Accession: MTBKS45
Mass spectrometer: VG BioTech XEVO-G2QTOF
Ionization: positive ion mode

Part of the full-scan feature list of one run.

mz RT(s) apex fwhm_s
145.955 4 3.2e2 2
96.962 4 4.4e2 6
158.003 4 3.8e2 2
142.959 5 3.4e2 1
97.969 6 4.9e2 1
145.928 6 4.5e2 1
182.987 7 4.4e2 3
182.962 7 3.2e2 1
89.507 7 4.0e2 0
159.967 7 4.0e2 1
171.151 7 3.7e2 1
118.943 8 4.8e2 1
107.950 9 3.7e2 1
158.005 9 4.8e2 1
139.964 9 3.6e2 3
159.968 10 5.1e2 2
184.986 10 3.9e2 2
163.941 10 4.0e2 3
117.935 11 5.1e2 1
171.151 11 3.1e2 2
97.970 11 4.5e2 1
163.937 12 3.5e2 1
117.936 12 3.5e2 1
139.964 12 3.9e2 1
145.929 12 4.3e2 1
139.961 12 3.5e2 2
163.941 14 4.8e2 4
145.932 15 3.5e2 1
159.968 15 5.2e2 2
182.984 15 4.0e2 2
117.935 15 4.5e2 5
145.929 15 3.4e2 1
139.964 15 4.0e2 2
182.985 16 4.7e2 0
159.971 16 3.1e2 1
184.987 16 3.9e2 1
96.962 17 3.9e2 4
145.930 17 3.4e2 3
171.150 17 3.2e2 1
182.988 18 4.9e2 2
158.004 18 3.8e2 0
159.968 19 4.3e2 1
158.005 19 3.8e2 2
142.958 19 3.5e2 1
182.985 19 4.7e2 3
145.931 19 3.8e2 5
142.961 20 3.7e2 1
159.968 20 5.2e2 2
118.944 20 4.0e2 2
96.962 21 3.8e2 3
156.968 23 3.2e2 1
142.960 23 3.1e2 2
163.941 23 4.7e2 2
118.943 23 3.5e2 1
182.986 24 5.6e2 2
171.151 24 3.6e2 2
97.969 24 5.7e2 1
159.971 24 4.0e2 1
139.965 24 4.0e2 3
184.986 26 3.7e2 1
159.972 26 3.4e2 1
145.930 26 3.6e2 3
159.967 26 5.0e2 3
182.964 27 3.1e2 1
156.969 27 3.2e2 1
96.961 28 4.0e2 1
145.956 28 3.7e2 3
117.936 28 4.7e2 1
182.988 29 5.6e2 2
118.944 29 4.7e2 3
182.983 30 4.1e2 1
159.968 30 3.6e2 1
142.961 31 4.6e2 1
117.935 31 4.5e2 3
158.006 31 3.6e2 1
184.987 31 3.4e2 3
97.970 34 5.0e2 4
117.934 34 4.0e2 1
111.021 34 3.1e2 1
145.931 35 3.8e2 3
139.964 35 3.8e2 1
118.942 36 3.5e2 4
184.987 36 3.4e2 2
184.985 37 3.8e2 2
117.935 38 4.6e2 4
96.962 38 3.6e2 2
171.151 38 3.1e2 2
159.969 39 5.8e2 2
158.004 39 3.2e2 1
163.941 39 4.9e2 1
118.944 40 3.7e2 2
145.932 40 3.3e2 3
182.986 40 4.1e2 1
117.934 41 3.9e2 1
82.537 42 3.3e2 1
102.035 42 4.9e2 2
458.854 42 6.4e2 1
414.876 42 6.9e2 1
227.988 42 3.3e2 1
572.838 43 6.8e2 1
243.005 43 3.8e2 1
670.843 43 3.5e2 1
147.169 43 3.1e2 2
411.925 43 4.2e2 1
220.985 43 3.8e2 1
415.876 43 5.4e2 0
329.896 43 5.0e2 1
145.018 43 3.2e2 1
542.877 43 7.3e2 2
82.538 43 6.5e2 1
642.879 43 5.0e2 1
185.960 43 3.5e2 2
296.942 43 4.4e2 2
468.880 43 3.8e2 2
658.858 43 3.8e2 1
230.892 43 3.7e2 1
655.869 43 3.7e2 1
265.013 43 3.6e2 1
641.896 43 3.1e2 2
656.868 43 7.3e2 1
344.882 43 6.2e2 1
204.971 43 4.8e2 1
386.927 43 4.5e2 1
641.884 43 4.4e2 1
426.872 43 3.1e2 1
540.885 43 6.8e2 1
330.900 43 5.7e2 1
87.995 43 5.3e2 1
314.957 43 4.7e2 3
686.823 43 4.4e2 1
219.985 43 3.9e2 1
512.888 43 3.4e2 2
129.980 43 3.4e2 2
240.969 43 7.4e2 3
68.982 43 7.0e2 2
541.878 43 5.9e2 2
672.842 43 5.8e2 2
412.921 43 5.3e2 2
416.877 43 3.9e2 2
671.834 43 3.9e2 3
638.889 43 7.4e2 2
639.886 43 6.4e2 2
129.040 43 5.3e2 2
185.964 43 5.3e2 1
429.902 43 5.2e2 1
657.864 43 4.3e2 1
90.527 43 3.7e2 2
286.921 43 3.4e2 1
460.863 43 3.4e2 1
528.863 43 3.2e2 1
459.854 43 3.2e2 1
557.860 44 6.3e2 2
167.014 44 5.0e2 3
285.928 44 4.5e2 2
218.912 44 4.3e2 1
170.066 44 3.8e2 3
573.833 44 3.5e2 1
147.052 44 3.2e2 1
559.858 44 3.2e2 1
670.843 44 6.5e2 1
265.018 44 3.9e2 1
574.838 44 3.5e2 3
142.099 44 7.3e2 1
241.964 44 6.9e2 3
654.863 44 6.8e2 3
88.992 44 5.1e2 2
429.854 44 4.5e2 1
244.001 44 3.9e2 1
558.860 44 6.8e2 1
94.046 44 6.6e2 3
269.946 44 6.0e2 1
82.015 44 5.8e2 3
148.977 44 5.1e2 3
330.896 44 5.1e2 1
641.875 44 4.6e2 2
186.955 44 3.8e2 1
228.967 44 3.6e2 1
430.859 44 3.4e2 1
572.838 44 7.1e2 0
134.997 44 7.0e2 3
143.998 44 6.9e2 3
330.930 44 6.3e2 3
204.970 44 5.2e2 2
124.088 44 3.5e2 2
300.904 44 3.1e2 2
330.933 44 6.2e2 3
134.000 44 5.5e2 3
102.971 44 5.0e2 2
415.867 44 5.0e2 1
269.950 44 6.3e2 1
158.012 44 3.2e2 3
88.955 44 3.2e2 1
270.946 44 7.0e2 2
73.532 44 5.2e2 3
670.853 44 3.5e2 1
656.866 45 5.7e2 0
68.983 45 5.6e2 1
286.960 45 4.3e2 3
271.948 45 3.2e2 1
255.943 45 6.1e2 2
147.053 45 3.3e2 1
113.010 45 4.0e2 3
330.899 45 3.7e2 1
231.916 45 3.4e2 3
572.843 45 3.2e2 1
556.868 45 6.2e2 1
158.962 45 5.0e2 2
94.044 45 3.4e2 1
314.920 45 3.7e2 0
143.960 45 3.2e2 1
232.928 45 6.4e2 1
130.085 45 4.5e2 2
269.952 46 3.6e2 1
458.850 46 3.2e2 1
132.131 46 6.6e2 1
102.035 46 3.9e2 3
147.113 46 5.0e2 1
130.087 46 4.8e2 3
158.958 46 3.2e2 1
366.861 46 5.7e2 1
238.901 46 4.4e2 1
323.868 46 3.5e2 1
450.825 46 6.9e2 1
350.889 46 4.6e2 1
572.759 46 4.2e2 2
534.785 46 3.9e2 1
572.751 47 6.4e2 1
238.906 47 5.4e2 1
111.013 47 3.6e2 1
164.075 47 3.4e2 1
406.826 47 3.9e2 2
574.750 47 3.7e2 1
504.765 47 6.2e2 1
656.711 47 4.5e2 1
204.871 47 4.3e2 1
740.671 47 3.5e2 2
658.713 47 3.3e2 1
964.531 47 3.3e2 0
612.717 47 3.4e2 1
794.609 47 5.0e2 1
276.872 48 6.0e2 2
376.806 48 5.9e2 2
210.882 48 4.4e2 1
864.601 48 4.2e2 2
545.734 48 4.1e2 1
796.626 48 4.1e2 1
223.025 48 5.6e2 3
964.550 48 4.8e2 1
780.646 48 3.4e2 2
696.680 48 3.8e2 1
1032.522 48 3.1e2 1
543.736 48 5.9e2 2
1132.463 48 3.6e2 1
1130.445 48 3.4e2 1
796.616 48 7.5e2 1
962.539 48 6.3e2 2
862.599 48 4.4e2 2
420.804 48 3.4e2 1
778.642 48 7.4e2 1
444.793 48 6.6e2 2
610.721 48 6.3e2 2
293.846 48 3.4e2 1
1089.479 48 3.2e2 1
528.755 48 6.9e2 1
315.950 48 5.6e2 2
1048.496 48 5.1e2 2
188.177 48 4.8e2 1
1046.496 48 4.1e2 2
1200.440 48 3.2e2 1
880.577 49 7.1e2 2
694.683 49 4.3e2 2
612.723 49 3.1e2 1
528.764 49 5.5e2 1
123.928 49 3.2e2 2
712.656 49 6.0e2 2
488.794 49 6.1e2 1
204.871 49 4.5e2 2
504.773 49 3.2e2 2
572.751 49 3.1e2 1
236.909 49 5.0e2 0
488.780 49 4.8e2 1
573.751 49 4.3e2 1
571.757 50 6.8e2 1
321.876 50 5.6e2 1
487.797 50 5.3e2 1
110.073 50 3.9e2 1
418.020 50 3.1e2 1
153.950 50 4.3e2 1
433.854 50 3.2e2 1
489.795 50 3.4e2 1
128.020 50 3.5e2 2
348.898 50 3.4e2 1
336.845 50 3.1e2 0
235.916 50 4.9e2 1
292.845 50 4.2e2 0
109.030 50 3.2e2 1
265.024 51 5.0e2 1
286.144 51 4.6e2 1
158.962 51 4.5e2 1
383.079 51 3.3e2 2
264.944 51 3.1e2 1
81.034 51 3.5e2 2
304.150 51 6.8e2 3
247.914 51 4.6e2 1
181.071 51 4.8e2 2
279.989 51 4.2e2 2
280.997 51 4.8e2 1
209.960 51 4.2e2 1
165.967 51 3.9e2 1
382.089 51 3.5e2 1
143.052 51 6.0e2 1
122.539 51 3.2e2 2
286.137 51 3.8e2 1
106.051 51 3.2e2 2
261.928 52 6.5e2 1
151.039 52 5.4e2 2
286.141 52 4.6e2 1
200.046 52 4.2e2 2
109.029 52 6.0e2 3
158.962 52 4.0e2 1
238.565 52 4.6e2 1
265.028 52 3.5e2 1
453.084 52 3.4e2 1
230.576 52 7.4e2 1
131.132 52 3.6e2 2
261.931 52 6.4e2 1
110.073 52 3.6e2 0
198.055 52 3.8e2 2
189.160 53 4.7e2 3
140.544 53 3.9e2 1
443.110 53 3.5e2 1
104.072 53 3.5e2 1
277.085 53 7.4e2 1
116.035 53 4.4e2 3
317.083 53 3.3e2 1
269.095 53 7.3e2 1
260.115 53 6.6e2 2
309.059 53 4.3e2 2
131.035 53 3.7e2 2
382.090 53 3.6e2 1
410.989 53 5.6e2 1
388.232 53 3.6e2 1
810.264 53 3.6e2 1
555.168 53 4.9e2 1
238.564 53 4.1e2 1
131.129 53 4.0e2 1
427.136 53 3.8e2 2
482.128 54 5.4e2 1
150.066 54 3.6e2 2
217.119 54 3.4e2 1
260.120 54 7.4e2 1
159.076 54 3.2e2 2
260.115 54 7.1e2 1
118.087 54 4.0e2 1
269.099 54 3.9e2 0
410.988 54 5.7e2 1
175.119 54 3.9e2 1
140.543 54 3.9e2 1
395.062 54 3.3e2 2
261.930 54 3.5e2 1
617.167 54 6.9e2 2
322.974 55 4.0e2 1
336.075 55 3.7e2 1
139.915 55 3.4e2 1
543.134 55 7.2e2 2
203.152 56 5.7e2 2
143.084 56 5.4e2 1
98.985 56 3.3e2 1
127.039 56 5.2e2 3
205.083 57 4.4e2 1
191.102 57 6.2e2 2
439.144 57 5.5e2 2
400.125 57 3.3e2 1
104.108 57 3.1e2 2
191.105 57 6.9e2 2
384.149 57 6.5e2 2
430.193 57 4.8e2 2
556.069 57 4.7e2 2
139.914 57 4.2e2 1
437.063 57 3.8e2 1
362.117 57 3.8e2 1
461.262 58 5.2e2 1
293.064 58 3.9e2 1
138.052 58 3.5e2 1
534.226 58 3.3e2 1
694.262 58 3.3e2 1
514.172 58 6.8e2 1
332.080 58 3.4e2 1
138.054 58 3.1e2 2
144.067 58 5.4e2 3
323.075 58 4.8e2 1
694.285 58 3.3e2 1
482.025 58 3.3e2 1
723.197 58 7.3e2 1
349.044 58 3.4e2 1
1142.414 58 5.2e2 1
144.064 58 3.9e2 2
271.085 59 4.8e2 1
247.062 59 4.4e2 1
459.140 59 3.2e2 1
